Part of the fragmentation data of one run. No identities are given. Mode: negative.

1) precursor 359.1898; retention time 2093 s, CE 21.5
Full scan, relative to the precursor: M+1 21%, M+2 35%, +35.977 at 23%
70.0992 280
70.1033 999
112.9843 314
233.1657 633
295.1813 279
296.3040 155
326.0115 157

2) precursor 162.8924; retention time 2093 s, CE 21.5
68.8867 276
118.9915 26
119.0121 11
119.0490 49
162.8925 999

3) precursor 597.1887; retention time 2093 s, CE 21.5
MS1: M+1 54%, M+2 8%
70.9796 102
100.9321 153
112.9841 123
115.9193 464
158.9745 999

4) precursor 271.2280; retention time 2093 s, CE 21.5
68.9943 42
112.9842 717
271.2279 999

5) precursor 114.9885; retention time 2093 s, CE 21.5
68.9942 999
71.0122 80
97.9300 44
99.9246 220
114.9884 101

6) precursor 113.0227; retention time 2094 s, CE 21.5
68.9942 999

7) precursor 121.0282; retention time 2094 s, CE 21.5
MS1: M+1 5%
89.9713 19
94.0284 37
109.1482 19
121.0281 999

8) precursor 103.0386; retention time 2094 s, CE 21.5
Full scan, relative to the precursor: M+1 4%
57.0331 999
59.0487 225
61.9867 56
103.0386 280

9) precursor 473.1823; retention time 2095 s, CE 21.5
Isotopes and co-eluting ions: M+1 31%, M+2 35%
68.9942 93
112.9842 999

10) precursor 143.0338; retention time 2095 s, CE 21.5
66.9799 572
99.0437 999

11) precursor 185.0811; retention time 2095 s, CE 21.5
97.0642 48
123.0802 93
125.0958 227
129.8992 43
140.8986 684
141.0546 66
141.0907 619
156.8937 999
185.0812 468

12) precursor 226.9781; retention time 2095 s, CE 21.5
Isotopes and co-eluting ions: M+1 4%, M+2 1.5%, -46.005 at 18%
68.9942 79
112.9842 999

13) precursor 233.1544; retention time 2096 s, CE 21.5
83.0483 15
97.0644 16
112.9842 117
129.9350 13
138.9987 266
145.9879 13
157.8843 82
158.8840 58
158.8931 47
158.9314 16
159.0653 36
159.8926 96
176.9417 18
178.9723 13
188.9419 81
200.8656 33
200.9393 313
201.8638 19
201.9401 305
233.1522 999

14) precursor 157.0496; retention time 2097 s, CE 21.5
70.8897 136
70.8938 206
85.0641 89
89.0229 524
98.9378 334
99.0081 67
99.9245 79
113.0594 847
113.9249 999
157.0499 358

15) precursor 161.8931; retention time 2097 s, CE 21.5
117.9188 30
118.0293 35
125.8719 107
161.8942 999

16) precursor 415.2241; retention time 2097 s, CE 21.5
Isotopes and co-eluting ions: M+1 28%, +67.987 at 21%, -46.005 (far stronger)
112.9843 999
151.0624 445
162.0972 424
268.0062 501
348.0154 496

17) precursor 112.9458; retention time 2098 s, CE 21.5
68.9942 999

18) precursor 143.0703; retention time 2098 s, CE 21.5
61.9866 440
71.0487 423
71.0839 721
71.0880 999
71.0914 791
100.0016 376
100.0849 349
113.9248 511
143.0699 903

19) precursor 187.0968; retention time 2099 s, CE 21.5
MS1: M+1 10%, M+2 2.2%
70.0534 64
70.0578 30
99.9243 35
115.9193 32
125.0958 513
126.0995 34
142.8970 119
143.8978 147
158.8919 161
159.8928 194
169.0859 24
187.0968 999

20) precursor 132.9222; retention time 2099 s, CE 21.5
70.0598 62
70.0640 195
100.9320 51
115.9193 999
116.9194 73
132.9218 193

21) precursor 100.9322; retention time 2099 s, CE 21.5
52.0499 29
57.0331 27
88.9353 29
94.9664 29
100.9320 999

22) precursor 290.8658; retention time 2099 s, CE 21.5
164.8878 102
258.8756 999
290.8662 42

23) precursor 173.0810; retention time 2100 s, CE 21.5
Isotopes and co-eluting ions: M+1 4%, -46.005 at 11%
59.0121 49
76.9575 31
78.9529 48
111.0802 577
112.9843 107
129.0540 37
129.0906 54
129.8776 35
155.8862 44
173.0809 999

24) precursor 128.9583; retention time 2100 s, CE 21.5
51.9618 113
61.9867 206
85.0280 999
96.0332 117
101.0228 376

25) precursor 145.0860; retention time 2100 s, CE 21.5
70.0835 214
70.0879 182
83.0489 375
99.0799 303
100.9321 379
101.0594 538
112.0273 41
115.9193 999
116.9193 121
116.9269 47
145.0857 453

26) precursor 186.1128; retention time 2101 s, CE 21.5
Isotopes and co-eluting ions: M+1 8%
70.0686 130
125.0958 637
142.8969 154
158.8921 182
169.0856 29
186.1126 999

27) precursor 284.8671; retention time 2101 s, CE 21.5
112.9842 147
158.8897 90
252.8768 999

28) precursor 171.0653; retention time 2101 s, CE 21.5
68.9943 113
70.0151 52
74.9604 400
76.9561 608
89.9277 55
99.0799 81
102.9553 109
109.0642 126
111.0803 97
112.9842 999
126.8797 65
127.0752 900
127.1115 103
135.8930 61
171.0654 519

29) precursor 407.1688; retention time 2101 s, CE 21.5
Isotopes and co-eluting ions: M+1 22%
68.9942 57
112.9842 999
401.3239 43

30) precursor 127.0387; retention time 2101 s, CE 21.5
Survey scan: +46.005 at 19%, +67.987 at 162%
55.0175 247
83.0488 999
88.0035 229
127.0383 601

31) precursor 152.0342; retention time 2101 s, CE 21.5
52.9607 29
78.9577 47
108.0440 77
122.0363 44
152.0342 999

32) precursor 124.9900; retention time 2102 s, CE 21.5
71.0839 367
71.0885 250
71.0916 207
96.9586 999
97.0281 153
124.9901 947

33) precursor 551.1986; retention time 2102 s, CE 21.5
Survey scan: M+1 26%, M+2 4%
68.9942 115
112.9842 999

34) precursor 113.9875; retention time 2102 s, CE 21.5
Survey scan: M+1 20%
59.0488 62
68.9942 999
69.9976 811
113.9876 172

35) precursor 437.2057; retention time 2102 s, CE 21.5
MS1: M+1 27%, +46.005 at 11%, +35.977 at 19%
68.9942 92
70.0941 45
112.9842 999

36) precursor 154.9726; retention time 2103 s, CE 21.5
58.9900 107
60.9856 256
68.9942 199
112.9842 999

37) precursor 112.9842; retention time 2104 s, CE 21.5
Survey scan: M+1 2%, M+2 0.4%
68.9942 999
112.9842 92

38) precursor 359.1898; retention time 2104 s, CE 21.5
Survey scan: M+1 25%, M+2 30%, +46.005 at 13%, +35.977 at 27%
70.1021 999
84.8650 95
112.9842 292
146.0903 107
155.0763 100
171.1687 103
233.1653 464
275.1078 121
295.1798 200

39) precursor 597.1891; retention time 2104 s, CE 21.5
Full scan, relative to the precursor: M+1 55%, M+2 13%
70.9783 154
100.9321 157
112.9839 165
115.9194 429
158.9745 999

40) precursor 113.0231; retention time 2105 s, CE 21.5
68.9942 999

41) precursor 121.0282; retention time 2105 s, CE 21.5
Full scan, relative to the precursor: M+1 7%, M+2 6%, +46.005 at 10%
61.9868 29
71.0283 48
71.0325 74
80.0247 22
94.0284 35
121.0282 999

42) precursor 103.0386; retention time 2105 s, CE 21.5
57.0331 999
59.0121 82
59.0488 286
103.0385 257

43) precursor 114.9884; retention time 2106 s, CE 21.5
68.9942 999
69.9975 46
71.0121 82
71.0487 55
97.9303 71
99.9244 263
114.9883 107

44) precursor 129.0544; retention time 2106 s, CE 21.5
61.9868 135
69.0784 999
69.0825 175
85.0279 366
101.0229 176
103.1168 47
129.0550 92

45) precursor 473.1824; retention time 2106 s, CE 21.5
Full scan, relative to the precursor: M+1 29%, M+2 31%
68.9942 92
71.0835 63
71.0884 63
71.0919 74
112.9842 999

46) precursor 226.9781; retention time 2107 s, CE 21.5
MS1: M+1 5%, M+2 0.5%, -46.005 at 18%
68.9942 76
112.9842 999

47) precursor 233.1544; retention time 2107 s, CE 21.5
83.0487 26
97.0643 24
100.9245 18
112.9842 110
137.0029 24
138.9988 279
157.8838 77
158.8829 29
158.8922 82
159.0651 48
159.8930 112
176.9409 26
188.9418 78
189.9404 14
200.8655 42
200.9392 328
201.8646 18
201.9404 335
233.1549 999

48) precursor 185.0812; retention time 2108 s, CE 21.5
123.0801 77
125.0959 217
140.8989 620
141.0909 622
156.8937 999
156.9971 44
167.0698 46
185.0812 477

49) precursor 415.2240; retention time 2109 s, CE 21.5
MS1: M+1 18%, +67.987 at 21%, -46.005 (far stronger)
61.3455 136
70.4158 999
77.6227 140
86.4551 131
94.8857 144
110.7015 152
138.0712 148
142.6431 135

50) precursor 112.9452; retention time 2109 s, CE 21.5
68.9942 999

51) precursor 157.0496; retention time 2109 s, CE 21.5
70.8882 229
70.8923 88
72.8786 52
89.0228 439
92.9610 51
98.9376 303
101.8716 60
113.0595 823
113.0957 56
113.9248 999
141.9503 57
157.0492 318

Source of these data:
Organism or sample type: Solanum lycopersicum
MS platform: Thermo Q Exactive Plus Orbitrap
Preparation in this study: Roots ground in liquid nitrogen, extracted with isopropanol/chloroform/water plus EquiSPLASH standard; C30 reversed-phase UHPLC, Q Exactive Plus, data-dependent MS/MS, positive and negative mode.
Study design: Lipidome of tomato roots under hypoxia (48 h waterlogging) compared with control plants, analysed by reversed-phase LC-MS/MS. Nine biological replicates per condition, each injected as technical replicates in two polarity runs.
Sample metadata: method: C30 reversed phase, negative mode; treatment: control (no waterlogging); strain: Moneymaker; material: roots; extract: isopropanol/chloroform/methanol lipid extraction
Project: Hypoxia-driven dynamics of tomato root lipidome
